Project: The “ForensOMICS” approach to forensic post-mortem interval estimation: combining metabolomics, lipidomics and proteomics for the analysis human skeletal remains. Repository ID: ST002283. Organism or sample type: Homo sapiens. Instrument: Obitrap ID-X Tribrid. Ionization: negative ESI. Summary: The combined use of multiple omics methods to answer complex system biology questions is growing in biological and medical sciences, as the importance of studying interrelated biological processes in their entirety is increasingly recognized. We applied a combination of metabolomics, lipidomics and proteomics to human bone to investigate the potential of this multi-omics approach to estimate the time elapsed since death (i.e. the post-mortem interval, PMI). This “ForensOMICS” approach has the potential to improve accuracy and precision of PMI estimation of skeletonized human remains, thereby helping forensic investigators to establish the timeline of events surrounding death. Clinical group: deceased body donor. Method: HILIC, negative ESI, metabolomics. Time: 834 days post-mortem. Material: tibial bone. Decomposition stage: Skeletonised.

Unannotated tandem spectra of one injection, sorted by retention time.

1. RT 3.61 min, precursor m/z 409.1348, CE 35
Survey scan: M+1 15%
m=91.9339 i=16 / m=95.9161 i=100 / m=125.1687 i=18 / m=279.8545 i=14 / m=311.2039 i=91 / m=313.2175 i=17 / m=320.1035 i=15 / m=341.1594 i=47 / m=345.1911 i=69 / m=396.0483 i=17

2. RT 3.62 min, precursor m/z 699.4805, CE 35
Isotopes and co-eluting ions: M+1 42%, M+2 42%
m=90.0388 i=7 / m=116.0715 i=11 / m=301.8176 i=8 / m=357.8060 i=7 / m=420.3584 i=17 / m=438.3709 i=25 / m=455.9712 i=8 / m=663.5087 i=100 / m=699.4866 i=55

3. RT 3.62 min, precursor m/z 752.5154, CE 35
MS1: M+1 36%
m=98.1350 i=37 / m=128.9841 i=50 / m=135.9097 i=58 / m=161.1332 i=55 / m=161.9168 i=57 / m=198.8678 i=62 / m=221.2142 i=77 / m=752.5147 i=100

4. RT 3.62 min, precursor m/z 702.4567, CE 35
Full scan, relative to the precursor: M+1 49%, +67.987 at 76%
m=130.8684 i=5 / m=189.8214 i=5 / m=209.0901 i=5 / m=209.7956 i=6 / m=350.2377 i=18 / m=402.6582 i=6 / m=469.2561 i=5 / m=513.5666 i=6 / m=634.4746 i=100 / m=664.5081 i=7

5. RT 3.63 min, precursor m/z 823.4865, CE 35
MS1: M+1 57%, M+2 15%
m=100.9330 i=70 / m=115.9199 i=43 / m=124.8716 i=19 / m=148.1259 i=16 / m=158.9745 i=100 / m=235.2327 i=18 / m=410.7230 i=19 / m=519.0099 i=20 / m=681.4509 i=22 / m=681.5196 i=21

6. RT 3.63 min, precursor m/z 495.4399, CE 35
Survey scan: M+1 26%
m=69.8994 i=7 / m=112.9849 i=35 / m=433.4390 i=35 / m=433.4695 i=10 / m=445.2475 i=8 / m=477.4293 i=12 / m=495.4403 i=100

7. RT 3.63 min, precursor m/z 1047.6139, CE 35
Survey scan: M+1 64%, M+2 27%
m=347.8334 i=8 / m=433.4666 i=8 / m=521.5449 i=8 / m=634.2367 i=8 / m=658.7759 i=9 / m=698.6771 i=9 / m=834.5144 i=13 / m=1001.6081 i=100 / m=1015.4130 i=9 / m=1029.3673 i=9

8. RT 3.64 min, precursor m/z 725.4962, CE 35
m=138.8927 i=7 / m=186.1245 i=11 / m=230.9585 i=7 / m=422.0211 i=7 / m=432.3609 i=23 / m=450.3719 i=31 / m=480.3819 i=8 / m=567.0041 i=8 / m=689.5247 i=100 / m=725.5011 i=51

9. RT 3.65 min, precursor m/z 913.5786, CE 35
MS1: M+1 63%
m=257.1534 i=20 / m=277.1793 i=6 / m=292.7592 i=3 / m=432.8989 i=4 / m=486.8080 i=4 / m=515.3787 i=4 / m=605.3810 i=9 / m=617.4554 i=5 / m=622.1573 i=4 / m=913.5793 i=100

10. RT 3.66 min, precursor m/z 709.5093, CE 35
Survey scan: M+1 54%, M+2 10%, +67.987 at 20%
m=138.8911 i=8 / m=220.2303 i=7 / m=360.9185 i=8 / m=410.8264 i=8 / m=420.3612 i=19 / m=421.3620 i=19 / m=438.3704 i=9 / m=439.3736 i=16 / m=469.3840 i=9 / m=664.5119 i=100

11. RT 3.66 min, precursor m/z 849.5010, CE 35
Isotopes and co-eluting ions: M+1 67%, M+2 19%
m=100.9329 i=59 / m=115.9199 i=32 / m=141.1133 i=13 / m=158.9746 i=100 / m=166.9078 i=14 / m=256.9892 i=17 / m=284.7172 i=17 / m=434.2426 i=19 / m=602.2131 i=20 / m=717.9478 i=23

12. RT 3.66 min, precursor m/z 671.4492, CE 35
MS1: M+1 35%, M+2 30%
m=106.9599 i=14 / m=259.9478 i=18 / m=410.9380 i=15 / m=434.3727 i=36 / m=452.3849 i=26 / m=461.8049 i=14 / m=517.0782 i=18 / m=635.4734 i=100 / m=645.5638 i=15 / m=671.4503 i=42

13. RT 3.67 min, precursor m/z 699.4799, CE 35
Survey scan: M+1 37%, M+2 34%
m=106.9665 i=10 / m=151.0181 i=9 / m=391.9614 i=9 / m=420.3601 i=22 / m=438.3708 i=45 / m=468.3815 i=10 / m=575.7755 i=10 / m=644.4514 i=11 / m=663.5082 i=100 / m=699.4849 i=58

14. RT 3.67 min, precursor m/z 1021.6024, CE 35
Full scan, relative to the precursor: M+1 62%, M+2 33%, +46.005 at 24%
m=212.1021 i=9 / m=276.7531 i=9 / m=436.4617 i=9 / m=450.2235 i=10 / m=597.2708 i=10 / m=684.3009 i=19 / m=740.8367 i=11 / m=858.8402 i=11 / m=917.1046 i=11 / m=975.5956 i=100

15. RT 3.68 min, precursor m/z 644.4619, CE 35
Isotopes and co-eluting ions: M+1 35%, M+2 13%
m=231.1693 i=21 / m=366.7519 i=19 / m=442.9568 i=22 / m=464.9785 i=21 / m=519.5236 i=19 / m=598.3725 i=42 / m=598.4578 i=60 / m=644.4618 i=100

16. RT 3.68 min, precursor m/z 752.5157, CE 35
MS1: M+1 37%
m=141.1405 i=65 / m=203.8940 i=76 / m=305.2180 i=85 / m=458.0100 i=97 / m=752.5209 i=100

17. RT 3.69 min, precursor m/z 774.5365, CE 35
m=158.9747 i=67 / m=288.0616 i=46 / m=410.3890 i=51 / m=476.1694 i=39 / m=530.3204 i=41 / m=608.6035 i=42 / m=689.5154 i=100

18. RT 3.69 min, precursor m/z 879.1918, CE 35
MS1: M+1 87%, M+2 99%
m=153.0657 i=38 / m=165.8977 i=40 / m=223.0276 i=100 / m=258.1742 i=45 / m=296.2206 i=45 / m=341.9742 i=46 / m=387.2737 i=44 / m=420.2212 i=43 / m=666.8852 i=45 / m=718.4496 i=49

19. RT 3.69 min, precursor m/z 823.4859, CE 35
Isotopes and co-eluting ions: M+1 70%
m=100.9331 i=48 / m=115.9201 i=42 / m=154.0250 i=18 / m=158.9744 i=100 / m=184.8068 i=21 / m=195.7889 i=22 / m=273.8352 i=22 / m=500.5241 i=26 / m=510.5840 i=24 / m=798.1816 i=29

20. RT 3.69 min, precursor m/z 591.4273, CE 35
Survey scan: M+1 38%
m=107.0589 i=9 / m=114.9248 i=8 / m=211.2057 i=23 / m=257.2109 i=100 / m=259.9344 i=9 / m=367.4020 i=9 / m=456.3964 i=9 / m=518.4200 i=8 / m=522.6533 i=8 / m=591.4335 i=45

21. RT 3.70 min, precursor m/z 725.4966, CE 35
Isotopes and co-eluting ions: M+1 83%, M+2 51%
m=106.9849 i=13 / m=153.1979 i=11 / m=291.3307 i=11 / m=432.3613 i=11 / m=446.3764 i=27 / m=450.3717 i=16 / m=464.3858 i=18 / m=679.5226 i=30 / m=689.5253 i=100 / m=725.5025 i=64

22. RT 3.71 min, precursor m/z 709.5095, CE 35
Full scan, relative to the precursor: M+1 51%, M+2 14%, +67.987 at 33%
m=84.1522 i=7 / m=130.0106 i=8 / m=161.5163 i=7 / m=173.4044 i=100 / m=201.3876 i=7 / m=302.4501 i=8 / m=343.6474 i=7 / m=438.3670 i=8 / m=449.5986 i=8 / m=664.5117 i=50

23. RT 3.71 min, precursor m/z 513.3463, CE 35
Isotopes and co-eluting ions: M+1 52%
m=104.9531 i=11 / m=112.9848 i=11 / m=116.0499 i=25 / m=121.0853 i=10 / m=338.2033 i=16 / m=368.2936 i=32 / m=374.8715 i=12 / m=495.3371 i=16 / m=513.3468 i=100

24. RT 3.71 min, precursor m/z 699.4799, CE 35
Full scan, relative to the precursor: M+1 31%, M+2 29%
m=102.0865 i=21 / m=328.7461 i=20 / m=377.0221 i=19 / m=420.3596 i=31 / m=438.3715 i=55 / m=502.9588 i=22 / m=511.3643 i=19 / m=663.5092 i=100 / m=699.4863 i=57

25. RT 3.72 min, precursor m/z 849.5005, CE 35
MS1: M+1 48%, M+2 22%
m=100.9328 i=89 / m=115.9198 i=68 / m=124.1067 i=24 / m=143.0692 i=26 / m=148.0554 i=28 / m=158.9744 i=100 / m=162.9028 i=28 / m=309.0421 i=31 / m=517.3614 i=39 / m=670.8878 i=40

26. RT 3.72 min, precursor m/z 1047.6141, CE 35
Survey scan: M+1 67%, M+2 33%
m=102.8849 i=7 / m=107.9765 i=7 / m=129.9203 i=7 / m=144.1880 i=8 / m=449.2619 i=13 / m=617.6360 i=13 / m=1001.6083 i=100

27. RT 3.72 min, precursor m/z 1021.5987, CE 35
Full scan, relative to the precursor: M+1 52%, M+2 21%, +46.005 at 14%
m=188.2355 i=6 / m=248.9846 i=7 / m=262.7398 i=7 / m=360.0353 i=7 / m=491.2047 i=7 / m=657.4366 i=9 / m=674.6116 i=9 / m=684.3008 i=13 / m=776.7740 i=7 / m=975.5947 i=100

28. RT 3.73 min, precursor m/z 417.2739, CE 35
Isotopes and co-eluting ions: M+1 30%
m=90.4127 i=11 / m=122.0141 i=12 / m=156.4050 i=10 / m=173.4085 i=100 / m=306.6296 i=10 / m=407.0429 i=11

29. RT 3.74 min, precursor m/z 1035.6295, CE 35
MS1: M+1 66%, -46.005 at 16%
m=129.0173 i=11 / m=161.9006 i=13 / m=181.8872 i=11 / m=267.0861 i=13 / m=275.9805 i=13 / m=429.9939 i=13 / m=481.9523 i=13 / m=536.2513 i=12 / m=945.6027 i=25 / m=989.6246 i=100

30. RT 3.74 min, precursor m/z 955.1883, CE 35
m=117.1042 i=67 / m=161.0797 i=75 / m=210.0873 i=81 / m=514.9516 i=94 / m=918.7645 i=100
